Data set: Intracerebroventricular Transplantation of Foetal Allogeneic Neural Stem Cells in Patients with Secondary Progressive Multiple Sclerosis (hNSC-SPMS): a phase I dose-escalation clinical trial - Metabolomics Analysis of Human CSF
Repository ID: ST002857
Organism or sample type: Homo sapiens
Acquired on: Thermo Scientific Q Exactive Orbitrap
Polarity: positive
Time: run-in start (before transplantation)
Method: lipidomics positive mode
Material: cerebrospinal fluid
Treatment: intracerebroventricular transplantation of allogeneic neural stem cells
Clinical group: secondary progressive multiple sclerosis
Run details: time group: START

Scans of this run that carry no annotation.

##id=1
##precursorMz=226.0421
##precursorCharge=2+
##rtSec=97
M/Z	Height
119.0193	4.6
120.0203	7.6
123.6893	2.3
137.0296	3.3
138.0309	6.1
143.0363	10.2
160.0462	2.9
161.0471	5.5
162.0667	4.2
180.0779	3.5
226.0430	68.2
228.0408	100.0
230.0000	4.0
230.0203	10.4
END

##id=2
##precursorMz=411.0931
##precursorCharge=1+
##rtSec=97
M/Z	Height
76.8838	2.0
84.9029	1.7
302.6896	2.2
312.8198	2.4
386.1236	2.3
411.0935	100.0
END

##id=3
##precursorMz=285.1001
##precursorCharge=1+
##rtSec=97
M/Z	Height
71.0161	1.8
119.1180	1.8
223.0638	2.9
224.0629	2.6
225.0426	100.0
225.0618	49.4
226.0439	7.6
227.0210	18.8
227.0401	94.3
229.0013	2.9
229.0194	15.5
245.0333	2.5
247.0114	4.6
268.9785	4.0
END

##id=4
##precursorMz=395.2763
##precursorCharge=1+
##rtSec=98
M/Z	Height
102.9677	8.8
168.8071	8.1
196.8331	8.8
214.7494	7.9
234.0932	8.5
305.3342	8.2
369.7809	7.7
371.7201	8.4
395.2772	100.0
END

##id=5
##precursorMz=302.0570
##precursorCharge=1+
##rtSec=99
M/Z	Height
54.9598	8.2
110.9566	8.2
151.0314	9.3
160.0505	9.3
224.0642	10.7
226.0451	10.5
302.0597	100.0
END

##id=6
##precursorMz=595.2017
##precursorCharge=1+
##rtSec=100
M/Z	Height
59.0612	100.0
83.0166	65.2
138.9463	77.8
170.1735	65.6
339.7862	70.3
END

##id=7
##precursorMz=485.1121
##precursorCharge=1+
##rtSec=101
M/Z	Height
278.7935	2.0
355.2142	2.2
465.8980	2.2
485.1127	100.0
END

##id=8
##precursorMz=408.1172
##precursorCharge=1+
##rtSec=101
M/Z	Height
67.8917	9.8
73.0476	23.2
91.0580	100.0
207.1008	11.2
342.9955	16.7
344.9772	23.9
359.0283	88.4
END

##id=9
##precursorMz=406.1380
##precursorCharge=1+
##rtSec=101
M/Z	Height
51.0128	71.0
57.0695	70.2
61.0288	78.9
245.1173	100.0
END

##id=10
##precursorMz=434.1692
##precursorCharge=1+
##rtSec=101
M/Z	Height
62.9434	46.8
81.0268	50.6
91.0577	100.0
94.1168	50.6
128.0337	54.2
133.9674	50.2
252.0406	57.9
292.0425	51.2
END

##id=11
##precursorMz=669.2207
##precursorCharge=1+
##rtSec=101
M/Z	Height
52.0600	42.3
59.0613	100.0
65.9964	41.9
73.0788	43.9
END

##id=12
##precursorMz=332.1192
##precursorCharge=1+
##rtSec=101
M/Z	Height
62.5614	74.8
71.5717	84.8
105.6203	100.0
108.2781	95.2
135.3911	95.4
161.8765	98.2
169.0962	95.8
222.3272	86.8
296.6689	98.3
END

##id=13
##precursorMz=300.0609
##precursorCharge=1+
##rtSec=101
M/Z	Height
91.0582	2.5
273.1802	2.0
282.0526	3.7
284.0299	6.1
286.0290	14.9
293.9860	2.3
300.0620	100.0
END

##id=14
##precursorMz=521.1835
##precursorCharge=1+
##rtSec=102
M/Z	Height
56.9214	7.0
59.0613	100.0
131.8959	6.8
189.0793	7.8
225.0424	8.6
238.8436	8.1
299.0601	11.3
338.0252	8.0
338.7243	8.3
451.7078	8.8
END

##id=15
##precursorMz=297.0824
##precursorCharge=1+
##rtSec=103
M/Z	Height
73.0477	10.4
91.0580	18.0
225.0423	13.1
237.7811	2.4
256.2640	5.2
265.0211	6.8
266.9987	19.4
281.0509	23.4
283.0305	100.0
END

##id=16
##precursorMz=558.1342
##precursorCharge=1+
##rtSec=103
M/Z	Height
73.0475	17.6
91.0579	100.0
93.1095	3.7
110.9000	3.5
114.0309	3.4
117.0183	3.6
126.0875	3.2
202.9761	4.0
384.0605	3.9
404.9432	14.1
418.9943	10.2
420.9777	4.7
527.9976	4.5
END

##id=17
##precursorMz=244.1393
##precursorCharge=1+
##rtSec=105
M/Z	Height
79.9811	2.1
101.0089	9.4
119.0192	100.0
135.1372	2.2
137.0296	71.2
142.0350	65.8
160.0457	30.3
161.0418	3.7
161.0659	88.1
179.0525	4.3
179.0764	74.1
184.0822	6.1
202.0937	2.4
END

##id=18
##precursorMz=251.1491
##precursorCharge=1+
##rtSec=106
M/Z	Height
59.8867	1.2
75.0447	1.9
122.9916	1.6
135.0805	3.8
149.0448	14.6
167.0555	100.0
169.0351	2.4
208.8074	1.6
209.1022	16.4
228.0218	2.3
END

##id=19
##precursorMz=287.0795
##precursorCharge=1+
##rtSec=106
M/Z	Height
163.9535	13.7
180.1833	16.3
227.0219	100.0
227.0408	38.3
229.0012	49.9
247.0117	18.3
END

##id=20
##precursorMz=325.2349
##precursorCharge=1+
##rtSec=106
M/Z	Height
56.7071	90.1
208.0604	96.9
214.7579	90.5
225.8841	90.4
265.4968	100.0
END

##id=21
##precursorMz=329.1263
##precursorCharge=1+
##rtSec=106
M/Z	Height
104.9927	35.8
130.8564	13.9
175.8289	13.6
227.0215	100.0
245.0317	22.0
261.9392	14.4
END

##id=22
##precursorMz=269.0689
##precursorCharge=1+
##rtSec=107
M/Z	Height
53.9631	18.3
86.0420	19.3
104.9928	100.0
121.9141	23.0
167.0551	90.4
227.0223	98.5
229.0014	56.6
END

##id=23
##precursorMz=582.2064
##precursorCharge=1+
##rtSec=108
M/Z	Height
57.2173	82.4
67.4384	100.0
70.0397	94.7
78.5738	80.9
83.9007	74.4
85.6071	77.4
88.2225	84.7
88.5055	82.4
118.3166	94.9
122.4950	89.9
514.6581	87.9
END

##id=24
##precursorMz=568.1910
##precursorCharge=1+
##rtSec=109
M/Z	Height
189.9562	54.4
338.0714	59.0
355.0726	100.0
392.7296	57.1
448.4337	64.2
END

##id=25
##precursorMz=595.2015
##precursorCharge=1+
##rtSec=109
M/Z	Height
59.0613	100.0
END

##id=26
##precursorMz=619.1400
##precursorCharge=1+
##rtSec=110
M/Z	Height
54.0090	58.0
61.0669	76.7
88.8772	79.8
151.0632	68.8
367.4349	77.9
448.8328	82.4
494.5460	80.1
516.5664	81.1
547.4418	100.0
END

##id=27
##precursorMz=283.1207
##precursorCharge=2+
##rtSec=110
M/Z	Height
207.0315	1.9
223.0636	56.6
225.0428	100.0
227.0222	10.9
285.0087	2.3
285.0327	1.1
301.0591	9.3
END

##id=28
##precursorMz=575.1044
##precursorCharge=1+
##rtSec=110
M/Z	Height
84.0248	77.0
315.1229	97.3
320.7361	100.0
427.0691	87.7
END

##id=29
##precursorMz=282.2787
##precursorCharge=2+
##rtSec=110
M/Z	Height
57.0707	12.7
69.0706	14.0
71.0863	10.1
83.0862	18.3
95.0861	12.9
97.1018	20.3
111.1169	10.9
114.0915	11.1
223.0635	21.0
225.0428	30.2
247.2412	13.2
282.2789	25.4
284.0302	25.7
300.0622	100.0
END

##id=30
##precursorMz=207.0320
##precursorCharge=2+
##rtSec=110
M/Z	Height
79.4010	4.5
83.2595	4.8
89.2165	4.5
99.9238	5.0
123.1935	5.1
123.9602	5.5
143.0145	5.0
167.0557	7.1
187.4829	5.2
192.3883	5.2
197.2380	4.5
225.0427	100.0
227.0221	17.5
228.2205	4.7
END

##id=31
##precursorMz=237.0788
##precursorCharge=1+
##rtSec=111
M/Z	Height
50.0318	11.6
57.0707	10.6
73.0475	12.4
76.0559	11.5
150.0622	13.3
223.0626	29.9
237.0786	100.0
END

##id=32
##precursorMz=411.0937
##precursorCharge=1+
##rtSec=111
M/Z	Height
80.8017	74.7
84.2625	62.1
92.1606	100.0
94.2166	75.9
96.2289	64.8
99.7705	82.6
END

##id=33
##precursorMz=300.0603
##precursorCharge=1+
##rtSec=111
M/Z	Height
65.9831	1.4
117.8494	1.8
173.9435	1.6
181.0150	2.3
220.0432	1.6
269.9951	2.0
282.0511	3.6
284.0260	7.5
286.0295	10.5
300.0622	100.0
END

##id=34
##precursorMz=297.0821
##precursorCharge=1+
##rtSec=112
M/Z	Height
50.9509	1.9
67.9995	2.0
73.0476	11.4
91.0578	16.9
160.0167	2.4
206.2432	2.3
219.0971	2.3
225.0427	12.5
227.0222	4.4
265.0203	7.1
266.9987	19.4
281.0509	32.4
283.0302	100.0
END

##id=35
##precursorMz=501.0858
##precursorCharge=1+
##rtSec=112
M/Z	Height
50.6393	81.2
69.7050	86.8
89.8000	100.0
96.4936	85.6
122.9541	87.0
END

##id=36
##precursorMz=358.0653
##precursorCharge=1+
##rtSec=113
M/Z	Height
73.0476	5.4
91.0580	27.6
92.0570	3.4
93.0549	6.0
191.1065	11.0
282.0516	5.4
284.0302	7.0
286.0109	3.9
287.0067	4.2
288.0070	10.8
299.0613	12.7
300.0267	4.7
300.0621	100.0
358.0682	8.8
END

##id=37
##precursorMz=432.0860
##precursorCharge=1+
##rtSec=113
M/Z	Height
62.0882	16.4
73.0473	33.5
87.1084	17.8
91.0579	100.0
181.8632	21.7
183.1320	19.7
264.2778	24.3
345.9782	27.6
362.0286	45.3
END

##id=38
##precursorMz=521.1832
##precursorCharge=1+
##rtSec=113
M/Z	Height
59.0613	100.0
91.0580	29.4
167.0557	34.1
169.0529	8.5
225.0426	9.9
299.0610	34.3
300.0631	14.3
301.0594	34.3
344.9767	8.3
346.9726	11.0
352.8130	5.5
361.0258	7.3
417.0316	6.3
501.7832	5.7
END

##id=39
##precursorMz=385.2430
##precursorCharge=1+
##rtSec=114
M/Z	Height
52.8936	17.6
65.0527	16.8
99.9957	21.3
175.0450	100.0
350.1844	23.6
END

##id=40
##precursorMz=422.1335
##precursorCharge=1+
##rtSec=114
M/Z	Height
56.4611	73.1
63.8232	93.9
66.3872	90.8
67.3857	98.0
91.0578	85.9
99.6043	96.6
107.6090	100.0
131.6032	84.8
135.5050	99.8
END

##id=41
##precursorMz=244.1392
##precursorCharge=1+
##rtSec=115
M/Z	Height
101.0090	10.9
119.0192	100.0
124.0245	4.1
137.0294	66.5
142.0350	58.3
160.0456	29.2
161.0658	80.1
179.0763	64.6
184.0822	4.2
226.0617	6.9
228.0408	21.2
END

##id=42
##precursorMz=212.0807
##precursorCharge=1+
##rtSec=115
M/Z	Height
82.1162	10.4
83.0784	11.3
85.9127	9.7
169.0349	36.3
169.0526	35.8
170.0349	100.0
170.0538	75.0
195.1084	12.2
END

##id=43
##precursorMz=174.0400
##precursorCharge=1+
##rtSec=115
M/Z	Height
63.8978	14.4
130.9619	17.6
137.8424	17.8
169.0343	100.0
END

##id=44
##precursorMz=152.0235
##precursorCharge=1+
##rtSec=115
M/Z	Height
75.6467	100.0
78.7797	78.1
84.2379	81.2
110.3244	83.7
113.4005	90.5
120.6064	80.7
END

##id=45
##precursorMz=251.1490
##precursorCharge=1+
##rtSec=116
M/Z	Height
149.0449	12.2
167.0554	100.0
169.0348	4.0
191.0918	1.1
209.1024	18.6
230.0016	1.4
END

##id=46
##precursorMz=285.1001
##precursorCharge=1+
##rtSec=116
M/Z	Height
57.0707	2.8
71.0863	3.1
224.0638	2.6
225.0426	100.0
225.0617	45.5
226.0441	7.0
227.0212	18.1
227.0405	87.3
229.0006	4.5
229.0198	9.9
245.0305	2.3
247.0099	3.2
261.0309	2.7
268.9785	5.6
END

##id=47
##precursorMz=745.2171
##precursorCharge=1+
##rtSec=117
M/Z	Height
59.0613	100.0
64.0635	17.4
118.8848	19.6
167.8669	18.7
512.4507	21.4
END

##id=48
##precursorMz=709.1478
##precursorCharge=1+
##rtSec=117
M/Z	Height
90.9672	67.8
180.0130	83.2
265.8057	86.8
709.1508	100.0
END

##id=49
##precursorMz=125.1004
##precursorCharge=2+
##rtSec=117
M/Z	Height
56.1182	48.6
65.8330	43.3
83.0606	53.0
110.8681	45.5
120.0201	100.0
138.0308	54.2
141.8360	48.8
248.5295	48.4
END

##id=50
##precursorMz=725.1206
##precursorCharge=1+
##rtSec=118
M/Z	Height
61.0267	87.3
101.8943	82.4
261.0175	95.0
266.7597	100.0
346.0622	93.4
END

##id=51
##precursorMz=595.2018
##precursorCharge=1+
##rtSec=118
M/Z	Height
59.0613	100.0
60.0889	2.6
200.0478	3.7
222.1425	3.5
END

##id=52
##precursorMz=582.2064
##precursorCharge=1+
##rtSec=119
M/Z	Height
83.0946	74.1
111.0026	90.1
141.8522	83.3
149.0722	100.0
175.8845	88.6
184.1180	80.8
207.0071	81.1
298.7834	94.0
365.2429	94.9
END

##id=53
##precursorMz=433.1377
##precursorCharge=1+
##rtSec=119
M/Z	Height
73.0475	29.4
81.9309	12.3
91.0579	100.0
93.0552	15.0
170.0601	11.3
197.8598	8.6
225.9765	11.5
235.1594	10.1
285.0080	11.5
342.9986	13.9
344.9758	37.5
346.9753	18.6
359.0280	26.2
362.0232	8.9
END

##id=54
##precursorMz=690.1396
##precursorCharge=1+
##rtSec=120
M/Z	Height
53.9559	18.4
91.0581	45.9
118.9310	21.5
157.8198	20.3
167.0557	43.2
337.7704	22.1
460.9562	27.0
534.9727	100.0
552.9803	25.6
END

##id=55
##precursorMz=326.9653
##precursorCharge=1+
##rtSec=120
M/Z	Height
197.0883	27.1
202.8097	25.9
205.2477	28.0
225.0423	100.0
END

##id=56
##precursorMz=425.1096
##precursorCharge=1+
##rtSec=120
M/Z	Height
67.9909	30.0
81.9881	33.1
167.2191	38.3
425.1089	100.0
END

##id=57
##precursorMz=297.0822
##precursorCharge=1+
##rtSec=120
M/Z	Height
73.0475	13.1
91.0580	16.7
126.9672	2.7
185.7776	2.9
225.0426	15.8
228.8371	2.7
256.2618	4.7
265.0206	4.2
265.2428	3.0
266.9987	23.5
276.0711	2.8
281.0504	28.3
283.0301	100.0
283.0611	5.4
END

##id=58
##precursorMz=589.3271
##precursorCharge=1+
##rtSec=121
M/Z	Height
57.2836	13.9
59.0612	100.0
63.5941	14.9
68.2746	14.5
69.2916	14.5
72.7173	14.0
85.3799	14.0
95.1807	17.0
149.0652	18.0
401.6786	18.3
END

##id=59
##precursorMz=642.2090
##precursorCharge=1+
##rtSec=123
M/Z	Height
54.1980	77.6
54.5959	76.4
83.3698	82.1
88.0037	75.3
98.1766	79.1
130.7600	90.7
142.4901	95.8
159.3561	92.4
196.7850	85.7
210.7152	94.4
248.7034	95.3
382.3562	100.0
END

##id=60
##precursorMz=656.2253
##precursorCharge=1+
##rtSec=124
M/Z	Height
74.1397	88.1
80.4558	74.2
111.7747	89.7
127.7677	78.1
287.4074	95.6
437.5178	100.0
486.4933	92.2
END

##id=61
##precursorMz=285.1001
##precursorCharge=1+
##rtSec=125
M/Z	Height
63.0852	2.9
77.9514	2.9
85.9249	3.7
136.0831	3.2
176.9597	3.9
218.9704	3.8
225.0427	100.0
225.0619	31.8
226.0417	4.4
227.0214	23.9
227.0407	56.3
229.0001	6.6
229.0203	6.6
268.9782	15.0
END

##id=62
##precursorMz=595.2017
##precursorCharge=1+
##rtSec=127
M/Z	Height
59.0613	100.0
76.9292	1.1
91.0579	3.3
261.7747	1.3
299.0611	1.5
355.0674	1.8
END

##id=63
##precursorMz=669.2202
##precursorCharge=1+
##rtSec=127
M/Z	Height
59.0613	100.0
92.0783	1.4
108.0156	1.3
112.8456	1.4
183.1549	1.3
231.2015	1.4
502.3365	1.5
641.7208	1.4
END

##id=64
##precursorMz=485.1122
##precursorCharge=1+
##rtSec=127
M/Z	Height
59.7349	28.4
103.1486	36.7
131.3958	44.5
325.7031	41.9
331.6502	40.0
485.1108	100.0
END

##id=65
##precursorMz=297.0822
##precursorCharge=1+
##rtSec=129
M/Z	Height
73.0476	4.8
91.0579	23.1
100.0500	2.1
122.0816	1.8
225.0431	12.5
227.0216	2.9
237.0793	3.6
256.2634	14.2
265.0205	6.3
266.9991	16.1
281.0506	24.8
283.0304	100.0
288.3142	2.3
END

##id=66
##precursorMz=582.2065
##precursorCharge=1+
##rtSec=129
M/Z	Height
50.5997	41.1
50.8353	38.7
53.2907	46.1
72.5340	46.7
77.6112	45.5
91.0576	67.9
102.4218	53.0
103.6951	50.8
138.6585	47.4
192.6286	52.6
231.3131	71.6
261.3378	55.2
266.3364	55.9
542.1215	100.0
END

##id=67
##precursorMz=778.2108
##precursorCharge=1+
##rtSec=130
M/Z	Height
54.8886	72.7
69.5737	68.1
86.7333	79.5
89.4212	76.2
142.7765	82.9
149.5150	85.5
187.3105	84.6
189.5252	84.9
225.5009	83.3
271.4252	87.8
301.7545	87.9
533.7075	85.1
584.5774	100.0
END

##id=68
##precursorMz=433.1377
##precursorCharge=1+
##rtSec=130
M/Z	Height
77.9304	26.7
79.9286	24.3
91.0580	100.0
93.0550	31.5
104.8923	22.6
344.9793	37.5
414.7347	27.7
END

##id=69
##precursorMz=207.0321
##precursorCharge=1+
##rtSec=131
M/Z	Height
54.1994	94.8
54.8782	88.8
56.1378	93.0
71.9733	95.9
72.5487	93.8
150.2072	100.0
END

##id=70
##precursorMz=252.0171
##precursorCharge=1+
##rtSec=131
M/Z	Height
67.4727	27.3
77.6463	24.9
92.1617	40.5
137.6381	27.9
157.7762	29.5
160.6090	26.5
168.0554	100.0
168.6605	32.5
185.5876	31.1
228.7053	26.9
229.0010	91.9
229.0206	34.9
END

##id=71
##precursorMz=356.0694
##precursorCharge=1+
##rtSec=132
M/Z	Height
73.0476	27.3
74.0471	4.6
74.0510	3.4
91.0580	100.0
92.0567	16.2
92.0619	5.3
109.0683	2.4
268.9781	2.3
269.9787	5.4
285.0093	20.7
286.0097	56.8
303.0196	3.6
304.0211	9.8
356.0699	30.8
END

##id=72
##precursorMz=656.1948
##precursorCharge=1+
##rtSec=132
M/Z	Height
91.0581	100.0
111.1251	47.3
122.8298	38.5
144.8945	38.1
167.0554	53.9
483.3191	42.5
531.4194	42.3
621.3715	42.6
634.9559	44.9
END

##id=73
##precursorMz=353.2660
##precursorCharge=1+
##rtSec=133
M/Z	Height
53.2064	17.6
73.1563	21.5
76.8318	19.8
106.4745	23.9
110.1352	24.9
170.5957	22.6
323.0958	28.4
353.2638	100.0
END

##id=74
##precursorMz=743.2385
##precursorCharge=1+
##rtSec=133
M/Z	Height
59.0613	100.0
61.3458	2.4
77.8392	2.6
141.7399	2.5
180.2398	2.4
383.0287	2.7
END

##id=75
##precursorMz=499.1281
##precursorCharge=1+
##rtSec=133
M/Z	Height
50.1675	70.9
65.8424	81.4
66.2154	75.0
69.4715	74.7
72.4890	78.3
77.3202	90.6
96.2367	100.0
127.3262	93.4
172.4981	96.5
END

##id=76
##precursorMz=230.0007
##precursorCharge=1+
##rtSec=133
M/Z	Height
55.5299	78.2
75.5248	89.0
77.6390	86.8
106.3083	85.3
111.3310	80.9
131.9508	92.0
140.7668	90.4
144.5979	100.0
END

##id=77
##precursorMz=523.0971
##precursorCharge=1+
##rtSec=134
M/Z	Height
58.9644	3.2
73.0475	19.1
85.9265	3.7
91.0579	100.0
167.0554	35.4
210.2048	4.0
223.0638	4.9
299.0618	10.8
301.0633	7.4
344.9763	11.8
359.0277	36.4
378.3183	4.8
418.9928	18.1
450.7080	4.1
END

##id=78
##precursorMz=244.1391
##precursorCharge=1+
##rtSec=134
M/Z	Height
55.9300	2.0
58.9991	2.1
89.9075	2.1
98.0160	2.3
101.0089	10.0
119.0192	100.0
137.0295	59.0
142.0350	54.2
160.0457	27.0
161.0411	2.4
161.0659	72.9
179.0765	65.9
184.0823	4.5
228.0401	3.3
END

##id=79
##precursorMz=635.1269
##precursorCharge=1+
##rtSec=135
M/Z	Height
91.0577	34.5
126.8573	30.2
152.9162	30.6
153.0117	29.6
250.0423	33.6
635.1331	100.0
END

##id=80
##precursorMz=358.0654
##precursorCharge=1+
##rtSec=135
M/Z	Height
73.0476	25.9
91.0580	100.0
92.0570	16.7
93.0547	30.4
191.1065	65.3
284.0331	13.1
287.0073	14.6
288.0079	43.8
300.0620	71.5
358.0652	32.7
END

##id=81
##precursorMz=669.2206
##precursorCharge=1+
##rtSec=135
M/Z	Height
59.0613	100.0
91.0579	3.9
628.7140	3.3
653.1234	3.1
END

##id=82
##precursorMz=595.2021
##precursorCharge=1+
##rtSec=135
M/Z	Height
59.0613	100.0
73.0474	2.2
90.0874	1.6
91.0581	14.1
105.9598	1.7
167.0556	6.9
185.9036	1.7
194.8408	1.9
277.7640	2.0
552.2547	1.8
573.0866	1.9
END

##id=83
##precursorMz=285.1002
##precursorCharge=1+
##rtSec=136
M/Z	Height
83.9768	5.3
88.9570	5.6
225.0427	100.0
225.0616	29.8
226.0436	6.3
227.0212	13.4
227.0406	54.6
228.9986	5.7
229.0196	8.0
261.0307	7.8
268.9781	9.7
END

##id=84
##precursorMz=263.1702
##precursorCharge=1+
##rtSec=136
M/Z	Height
68.9447	3.7
101.0088	5.5
104.9927	9.0
113.8396	4.0
119.0191	100.0
137.0296	50.6
161.0403	7.9
161.0658	87.1
179.0529	4.8
179.0764	72.6
199.9024	3.9
END

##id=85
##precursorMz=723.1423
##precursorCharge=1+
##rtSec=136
M/Z	Height
50.9646	77.5
99.0354	73.5
185.1216	84.0
247.2875	96.0
453.2430	91.1
467.0717	100.0
END

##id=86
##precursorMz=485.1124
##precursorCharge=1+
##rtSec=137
M/Z	Height
52.0818	24.1
60.9101	25.6
199.8196	32.9
349.1057	35.6
485.1114	100.0
END

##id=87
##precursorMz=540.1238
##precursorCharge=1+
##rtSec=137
M/Z	Height
73.0475	23.9
91.0580	99.7
101.8605	9.5
128.1159	12.4
167.0559	13.9
223.0640	34.6
223.1884	13.5
279.3325	10.8
299.0618	36.4
301.0576	11.3
398.4661	12.8
400.9872	17.0
418.9948	100.0
501.3676	14.0
END

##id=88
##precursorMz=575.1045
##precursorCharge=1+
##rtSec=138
M/Z	Height
70.8859	87.1
100.9692	99.2
125.0760	96.3
379.4226	95.0
526.7379	100.0
END

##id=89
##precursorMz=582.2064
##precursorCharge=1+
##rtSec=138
M/Z	Height
51.0184	67.3
164.0131	80.6
297.0814	92.4
463.7304	100.0
END

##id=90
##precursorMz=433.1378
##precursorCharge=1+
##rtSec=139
M/Z	Height
73.0475	25.1
91.0579	100.0
93.0547	7.9
158.9445	7.6
167.0562	10.1
270.1824	8.4
315.1745	9.3
342.9970	16.2
344.9772	23.5
346.9743	18.5
359.0279	25.7
363.0227	19.1
387.9208	11.7
412.7908	8.9
END

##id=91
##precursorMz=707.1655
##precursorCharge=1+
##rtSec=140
M/Z	Height
79.9669	69.0
343.7797	82.2
425.8994	82.9
539.0679	80.5
707.1689	100.0
END
